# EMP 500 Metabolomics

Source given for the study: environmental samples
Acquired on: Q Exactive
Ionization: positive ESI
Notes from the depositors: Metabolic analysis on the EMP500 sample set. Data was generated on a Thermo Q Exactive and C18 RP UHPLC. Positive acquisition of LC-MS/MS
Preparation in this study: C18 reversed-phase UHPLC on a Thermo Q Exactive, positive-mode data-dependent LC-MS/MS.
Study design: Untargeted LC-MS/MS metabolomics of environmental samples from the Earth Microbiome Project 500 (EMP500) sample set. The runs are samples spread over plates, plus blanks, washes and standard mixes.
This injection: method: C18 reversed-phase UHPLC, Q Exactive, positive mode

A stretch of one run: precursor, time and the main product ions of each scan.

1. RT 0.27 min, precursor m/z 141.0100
strong (>30%): 58.954 100.024 105.003 117.991 128.019 136.001
medium (5-30%): 82.014 85.076 86.993 98.071 99.980 110.009 112.087 118.035 118.991 119.019 123.014 137.002

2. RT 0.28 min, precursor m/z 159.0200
strong (>30%): 84.960 117.991 136.001
medium (5-30%): 58.954 76.928 102.970 120.981 128.019
weak (<5%): 56.965 58.066 99.980 118.991 141.970

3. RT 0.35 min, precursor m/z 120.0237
strong (>30%): 84.960 120.024
medium (5-30%): 56.965 79.018 86.993 97.008 102.022 102.970 105.003 106.004 107.001
weak (<5%): 60.951 60.958 78.997 88.023 88.953 101.025 111.023

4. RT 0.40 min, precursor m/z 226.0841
strong (>30%): 56.965 84.960 209.927 218.932
medium (5-30%): 102.970 159.032 161.012 179.022 183.016 184.970 192.911 200.922 203.022 203.784 208.955 220.907 220.982 226.086

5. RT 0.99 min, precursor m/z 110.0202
strong (>30%): 87.004
medium (5-30%): 56.965 77.999 79.018 96.009
weak (<5%): 86.007 88.004 88.023

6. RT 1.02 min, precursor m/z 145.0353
strong (>30%): 84.960 122.019
medium (5-30%): 97.008 102.970 120.981
weak (<5%): 56.965 99.044 121.966

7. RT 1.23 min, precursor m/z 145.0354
strong (>30%): 84.960 122.019
medium (5-30%): 97.008 102.970 120.981
weak (<5%): 56.965 85.029 99.044 121.966

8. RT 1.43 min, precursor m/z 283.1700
strong (>30%): 89.060 133.086
medium (5-30%): 177.113 202.108
weak (<5%): 87.044 239.149

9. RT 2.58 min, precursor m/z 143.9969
strong (>30%): 79.018 84.960 88.023
medium (5-30%): 56.965 70.013 102.970 120.981 121.966 122.019
weak (<5%): 85.040

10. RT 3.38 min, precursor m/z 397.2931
strong (>30%): 397.294
weak (<5%): 67.055 81.070 91.055 93.059 95.086 97.065 107.086 109.102 123.042 161.096 207.100 360.135 379.315 381.869

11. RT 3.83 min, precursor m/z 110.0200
strong (>30%): 87.004
medium (5-30%): 77.999 96.009
weak (<5%): 86.006 88.004 97.010

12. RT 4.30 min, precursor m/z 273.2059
strong (>30%): 57.070 67.055 69.070 70.066 70.989 72.959 79.891 81.070 83.086 95.086 97.102 109.065 109.101 121.101 177.164 195.173 231.123

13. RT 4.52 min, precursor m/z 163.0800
strong (>30%): 105.034
weak (<5%): 106.037 121.016 139.027

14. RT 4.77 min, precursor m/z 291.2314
strong (>30%): 79.055 81.070 93.070 95.085 107.086 121.101 135.117 147.117 149.133 291.229
medium (5-30%): 67.055 69.070 85.065 105.070 109.101 119.086 133.101 161.133

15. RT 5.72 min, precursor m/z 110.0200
strong (>30%): 87.004
medium (5-30%): 77.999 88.004 96.009 97.010
weak (<5%): 69.045 70.065 86.006

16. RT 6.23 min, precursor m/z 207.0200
strong (>30%): 115.964 165.114
medium (5-30%): 83.060 124.087 133.975 148.087 166.098
weak (<5%): 73.065 184.002

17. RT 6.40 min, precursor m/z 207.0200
strong (>30%): 115.964 133.975 165.114
medium (5-30%): 83.061 124.087 148.087 156.991 165.991 166.098 184.002
weak (<5%): 73.065 116.972

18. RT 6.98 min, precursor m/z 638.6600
strong (>30%): 309.327 310.310
medium (5-30%): 311.313 327.337 593.598
weak (<5%): 391.967 410.777 530.032 618.242

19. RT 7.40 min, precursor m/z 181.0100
strong (>30%): 116.972 139.988
medium (5-30%): 98.962 138.103 139.099 140.996 164.082
weak (<5%): 57.936 121.077 140.069 140.083 148.963

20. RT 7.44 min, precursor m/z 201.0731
strong (>30%): 128.144 201.074
medium (5-30%): 90.977 101.059 169.044 174.103 197.037
weak (<5%): 51.901

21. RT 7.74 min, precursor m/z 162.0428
strong (>30%): 121.016 139.027 162.043
medium (5-30%): 90.977 98.000 121.076 122.071 122.084
weak (<5%): 135.091 147.078

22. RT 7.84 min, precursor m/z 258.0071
strong (>30%): 87.977 104.008
medium (5-30%): 80.948 90.977 147.014 190.020
weak (<5%): 55.073 55.076 68.916 120.987 136.052

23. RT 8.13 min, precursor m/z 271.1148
strong (>30%): 271.115
medium (5-30%): 135.003 162.999
weak (<5%): 53.910 64.978 90.977 122.931 150.005 225.109 230.140 248.825

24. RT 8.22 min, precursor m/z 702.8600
strong (>30%): 90.977 158.964 226.952
medium (5-30%): 80.948 228.776 362.928 395.374 460.058
weak (<5%): 109.934

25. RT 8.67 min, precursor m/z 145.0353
strong (>30%): 84.960 121.966 122.019
medium (5-30%): 62.930 102.970 103.956 118.967 120.981
weak (<5%): 56.965 97.008 99.044 116.972

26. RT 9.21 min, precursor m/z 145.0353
strong (>30%): 84.960 122.019
medium (5-30%): 102.970 120.981 121.966
weak (<5%): 56.965 97.008 99.044

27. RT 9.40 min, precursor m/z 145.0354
strong (>30%): 84.960 122.019
medium (5-30%): 97.008 102.970 120.981 121.966
weak (<5%): 56.965 99.044
